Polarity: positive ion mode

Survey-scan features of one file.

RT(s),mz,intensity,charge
1041,665.661,7.2e1,-
1041,612.163,7.0e1,-
1041,732.554,5.7e1,-
1041,707.697,4.8e1,-
1041,651.509,4.3e1,-
1041,336.293,4.0e1,-
1041,195.122,3.6e1,-
1041,543.443,1.3e2,-
1041,527.421,1.2e2,-
1041,904.676,1.2e2,-
1041,652.557,1.1e2,-
1041,502.417,1.1e2,-
1041,556.568,7.0e1,-
1041,918.666,6.8e1,-
1041,693.474,6.5e1,-
1042,654.570,1.4e2,-
1042,595.467,8.8e1,-
1042,909.631,8.8e1,-
1042,448.383,8.7e1,-
1042,489.335,8.2e1,-
1042,747.562,6.7e1,-
1042,371.274,5.9e1,-
1042,627.530,1.2e2,-
1042,638.646,1.2e2,-
1042,663.641,1.0e2,-
1042,666.665,1.0e2,-
1042,861.640,9.8e1,-
1042,417.311,9.1e1,-
1042,697.584,8.8e1,-
1042,426.393,7.4e1,-
1042,874.665,6.7e1,-
1042,647.502,6.5e1,-
1042,406.326,5.1e1,-
1042,906.696,5.1e1,-
1043,658.491,1.3e2,-
1043,652.650,1.2e2,-
1043,668.591,1.2e2,-
1043,599.508,1.2e2,-
1043,483.452,9.8e1,-
1043,421.346,7.7e1,-
1043,568.445,7.0e1,-
1043,411.349,6.9e1,-
1043,788.599,6.1e1,-
1043,998.266,4.5e1,-
1043,936.708,4.2e1,-
1043,587.498,1.4e2,-
1043,631.571,1.3e2,-
1043,668.595,1.3e2,-
1043,645.590,1.1e2,-
1043,647.608,1.1e2,-
1043,447.361,9.0e1,-
1043,527.526,7.9e1,-
1043,704.542,6.5e1,-
1043,732.704,5.7e1,-
1043,382.330,4.8e1,-
1044,547.478,1.5e2,-
1044,821.573,1.3e2,-
1044,637.621,1.2e2,-
1044,449.372,1.1e2,-
1044,422.366,1.0e2,-
1044,691.669,8.5e1,-
1044,625.527,7.3e1,-
1044,471.361,6.2e1,-
1044,919.703,4.9e1,-
1044,398.365,4.7e1,-
1044,505.429,1.4e2,-
1044,626.548,1.3e2,-
1044,473.362,1.3e2,-
1044,712.620,1.2e2,-
1044,497.469,1.0e2,-
1044,423.351,8.3e1,-
1044,555.438,7.9e1,-
1044,724.633,7.7e1,-
1044,442.426,7.2e1,-
1044,542.552,6.5e1,-
1044,818.637,5.3e1,-
1044,660.475,5.3e1,-
1045,519.444,1.5e2,-
1045,617.567,1.1e2,-
1045,703.544,8.5e1,-
1045,408.355,8.4e1,-
1045,541.435,8.1e1,-
1045,456.443,6.7e1,-
1045,434.359,6.5e1,-
1045,513.513,6.3e1,-
1045,747.552,5.6e1,-
1045,830.629,5.5e1,-
1045,511.489,1.4e2,-
1045,527.413,1.1e2,-
1045,832.220,9.2e1,1
1045,486.386,9.2e1,-
1045,569.565,8.4e1,-
1045,720.707,5.4e1,-
1045,182.192,4.1e1,-
1046,589.528,1.5e2,-
1046,467.420,1.1e2,-
1046,655.544,9.5e1,-
1046,718.693,7.6e1,-
1046,711.602,6.9e1,-
1046,790.590,6.5e1,-
1046,917.664,6.2e1,-
1046,383.324,6.1e1,-
1046,787.620,5.4e1,-
1046,215.127,4.9e1,-
1046,498.490,1.2e2,-
1046,733.529,1.2e2,-
1046,543.438,1.1e2,-
1046,669.571,1.1e2,-
1046,459.345,1.0e2,-
1046,793.540,8.6e1,-
1046,412.387,6.7e1,-
1046,442.417,5.4e1,-
1046,688.505,4.9e1,-
1047,553.538,1.5e2,-
1047,547.488,1.4e2,-
1047,597.597,1.1e2,-
1047,696.600,1.0e2,-
1047,380.321,9.1e1,-
1047,716.677,8.9e1,1
1047,679.668,7.2e1,-
1047,352.302,5.9e1,-
1047,663.443,5.6e1,-
1047,336.282,4.4e1,-
1047,612.517,1.5e2,-
1047,489.413,8.9e1,-
1047,625.518,8.7e1,-
1047,411.358,8.4e1,-
1047,483.371,6.5e1,-
1047,703.671,6.1e1,-
1047,639.643,5.9e1,-
1048,613.511,1.1e2,-
1048,702.525,1.1e2,-
1048,666.660,1.0e2,-
1048,446.346,9.6e1,-
1048,639.519,8.4e1,-
1048,460.373,7.8e1,-
1048,834.217,5.9e1,-
1048,472.378,5.8e1,-
1048,428.409,5.2e1,-
1048,367.316,4.7e1,-
1048,905.689,4.5e1,-
1048,918.669,4.3e1,-
1048,391.287,1.1e2,-
1048,527.427,1.0e2,-
1048,705.493,9.0e1,-
1048,716.542,6.1e1,-
1048,291.254,4.7e1,-
1049,638.634,1.5e2,-
1049,545.463,1.2e2,-
1049,675.630,1.0e2,-
1049,540.427,9.7e1,-
1049,661.476,9.6e1,-
1049,470.455,8.8e1,-
1049,570.585,8.0e1,-
1049,691.504,6.8e1,-
1049,689.661,6.0e1,-
1049,430.321,5.0e1,-
1049,654.557,1.5e2,-
1049,652.654,1.2e2,1
1049,477.411,1.2e2,-
1049,702.536,1.1e2,-
1049,692.671,1.1e2,-
1049,645.600,9.5e1,-
1049,569.467,9.3e1,-
1049,681.568,9.1e1,-
1049,541.443,9.1e1,-
1049,584.594,7.6e1,-
1049,598.619,6.0e1,-
1049,661.461,5.9e1,-
1050,658.609,1.5e2,-
1050,597.490,1.5e2,-
1050,663.634,1.0e2,-
1050,335.278,9.8e1,-
1050,677.647,9.5e1,-
1050,409.349,8.6e1,-
1050,686.536,8.1e1,-
1050,745.582,6.9e1,-
1050,527.529,6.3e1,-
1050,769.634,5.9e1,-
1050,528.536,5.7e1,-
1050,398.359,4.9e1,-
1050,732.713,4.5e1,-
1050,598.515,1.5e2,-
1050,609.589,1.5e2,-
1050,626.553,1.5e2,-
1050,655.555,1.1e2,-
1050,610.503,1.0e2,-
1050,746.548,9.2e1,-
1050,405.315,7.5e1,-
1050,707.473,7.1e1,-
1050,556.565,6.8e1,-
1050,412.376,6.0e1,-
1051,658.491,1.3e2,-
1051,746.562,9.2e1,-
1051,754.634,8.4e1,-
1051,755.625,5.3e1,-
1051,907.235,3.4e1,-
1051,569.567,9.9e1,-
1051,474.390,9.0e1,-
1051,718.682,8.5e1,-
1051,420.346,7.5e1,-
1051,442.419,7.2e1,-
1051,667.547,7.1e1,-
1051,787.623,5.9e1,-
1051,441.415,5.6e1,-
1051,418.327,4.3e1,-
1052,487.376,1.3e2,-
1052,631.582,1.2e2,-
1052,583.463,9.3e1,-
1052,710.621,9.1e1,-
1052,500.406,8.8e1,-
1052,540.438,8.8e1,-
1052,533.353,7.0e1,-
1052,367.311,4.0e1,-
1052,505.436,1.4e2,-
1052,397.339,9.8e1,-
1052,434.370,7.8e1,-
1052,788.592,6.7e1,-
1053,690.652,1.4e2,-
1053,502.424,1.1e2,-
1053,448.381,1.1e2,-
1053,447.362,9.3e1,-
1053,713.613,9.0e1,-
1053,617.554,1.5e2,-
1053,543.445,1.4e2,-
1053,690.666,1.3e2,-
1053,547.487,1.3e2,-
1053,488.405,1.2e2,-
1053,425.364,9.7e1,-
1053,431.328,7.6e1,-
1053,406.332,5.7e1,-
1053,392.315,4.5e1,-
1053,377.312,3.4e1,-
1054,658.499,1.4e2,-
1054,335.274,1.1e2,-
1054,682.607,1.1e2,-
1054,703.540,9.3e1,-
1054,625.621,9.3e1,-
1054,397.344,9.2e1,-
1054,486.397,7.7e1,-
1054,713.602,7.1e1,-
1054,493.436,1.5e2,-
1054,654.578,1.4e2,-
1054,623.610,1.4e2,-
1054,626.543,1.3e2,-
1054,645.589,1.2e2,-
1054,673.616,1.0e2,-
1054,569.455,8.5e1,-
1054,697.596,8.0e1,-
1054,626.634,7.1e1,-
1054,368.311,5.1e1,-
1054,499.496,4.9e1,-
1055,507.455,1.5e2,-
1055,462.394,1.2e2,-
1055,515.413,1.1e2,-
1055,702.529,1.0e2,-
1055,597.594,1.0e2,-
1055,740.636,8.8e1,-
1055,500.402,7.9e1,-
1055,432.343,5.6e1,-
1055,611.173,4.1e1,-
1055,605.564,1.5e2,-
1055,429.312,1.2e2,-
1055,503.424,1.0e2,-
1055,459.346,1.0e2,-
1055,436.381,9.1e1,-
1055,523.846,8.2e1,-
1055,735.568,5.1e1,-
1055,382.337,4.0e1,-
1056,443.328,1.2e2,-
1056,663.459,9.9e1,-
1056,756.622,8.6e1,-
1056,232.015,4.4e1,-
1056,613.519,1.2e2,-
1056,781.166,1.0e2,-
1056,547.377,8.1e1,-
1056,102.091,7.9e1,-
1056,791.225,7.4e1,1
1056,577.380,7.2e1,-
1056,444.340,6.0e1,-
1056,229.142,5.9e1,-
1056,412.384,5.6e1,-
1056,744.689,5.1e1,-
1057,459.340,1.3e2,-
1057,429.306,1.1e2,-
1057,371.272,1.0e2,-
1057,772.584,5.1e1,-
1057,217.105,1.1e2,-
1057,415.297,1.0e2,-
1057,451.386,1.0e2,-
1057,435.356,7.0e1,-
1057,385.286,5.4e1,-
1057,511.382,5.0e1,-
1058,273.165,1.2e2,-
1058,313.232,1.0e2,-
1058,402.290,7.0e1,-
1058,588.391,5.5e1,-
1058,690.655,1.3e2,1
1058,467.418,1.2e2,-
1058,533.361,1.1e2,-
1058,502.417,9.9e1,-
1058,609.481,6.2e1,-
1058,788.596,5.6e1,-
1059,692.669,1.1e2,-
1059,484.479,8.3e1,-
1059,716.684,7.8e1,-
1059,717.541,7.2e1,-
1059,513.507,5.6e1,-
1059,584.604,5.4e1,-
1059,355.281,3.5e1,-
1059,497.469,1.1e2,-
1059,499.393,1.0e2,-
1059,704.681,8.6e1,-
1059,595.474,8.3e1,-
1059,689.514,7.9e1,-
1059,665.663,7.4e1,-
1059,500.408,7.1e1,-
1059,751.496,5.4e1,-
1059,802.621,4.1e1,-
1060,617.552,1.4e2,-
1060,449.377,1.1e2,-
1060,714.669,7.4e1,-
1060,625.632,7.2e1,-
1060,707.490,7.0e1,-
1060,687.635,6.7e1,-
1060,458.361,5.4e1,-
1060,392.314,4.6e1,-
1060,549.334,4.3e1,-
1060,621.596,1.5e2,-
1060,575.518,1.5e2,-
1060,539.520,1.4e2,-
1060,473.365,1.3e2,-
1060,517.428,1.2e2,-
1060,533.351,8.1e1,-
1060,338.337,5.9e1,-
1060,482.824,5.1e1,-
1060,800.623,4.5e1,-
1061,555.552,8.5e1,-
1061,525.412,6.5e1,-
1061,530.454,1.5e2,-
1061,595.585,1.5e2,-
1061,512.499,1.4e2,-
1061,476.407,1.4e2,-
1061,654.566,1.3e2,-
1061,652.655,1.2e2,-
1061,453.406,1.2e2,-
1061,671.566,1.1e2,-
1061,540.436,1.0e2,-
1061,569.454,9.1e1,-
1061,626.646,5.4e1,-
1061,732.716,5.3e1,-
1061,505.315,4.4e1,-
1062,686.632,1.3e2,-
1062,688.649,1.3e2,-
1062,450.394,1.2e2,-
1062,439.384,9.8e1,-
1062,659.604,9.4e1,-
1062,354.287,6.6e1,-
1062,358.262,4.5e1,-
1062,526.419,1.5e2,-
1062,651.639,1.0e2,-
1062,474.381,9.8e1,-
1062,431.330,9.4e1,-
1062,488.406,9.4e1,-
1062,716.669,9.2e1,-
1062,380.324,8.9e1,-
1062,391.286,8.7e1,-
1062,426.398,8.3e1,-
1062,740.641,8.2e1,-
1062,420.345,8.2e1,-
1062,569.575,7.9e1,-
1062,737.550,7.3e1,-
1062,691.672,7.2e1,-
1062,383.328,5.0e1,-
1062,744.697,4.9e1,-
1062,824.686,4.7e1,-
1062,403.297,4.5e1,-
1063,525.503,1.5e2,-
1063,559.480,1.4e2,-
1063,481.437,1.4e2,-
1063,629.542,1.3e2,-
1063,495.457,1.2e2,-
1063,595.483,1.1e2,-
1063,611.617,9.8e1,-
1063,754.657,9.1e1,-
1063,470.456,9.0e1,-
1063,435.360,8.8e1,-
1063,706.683,8.3e1,-
1063,554.443,7.7e1,-
1063,570.574,7.0e1,-
1063,581.454,6.5e1,-
1063,542.550,6.4e1,-
1063,761.581,6.3e1,-
1063,556.567,6.2e1,-
1063,969.601,5.2e1,-
1063,832.209,4.6e1,-
1063,485.375,1.5e2,-
1063,527.420,1.3e2,-
1063,702.667,1.1e2,-
1063,726.633,1.1e2,1
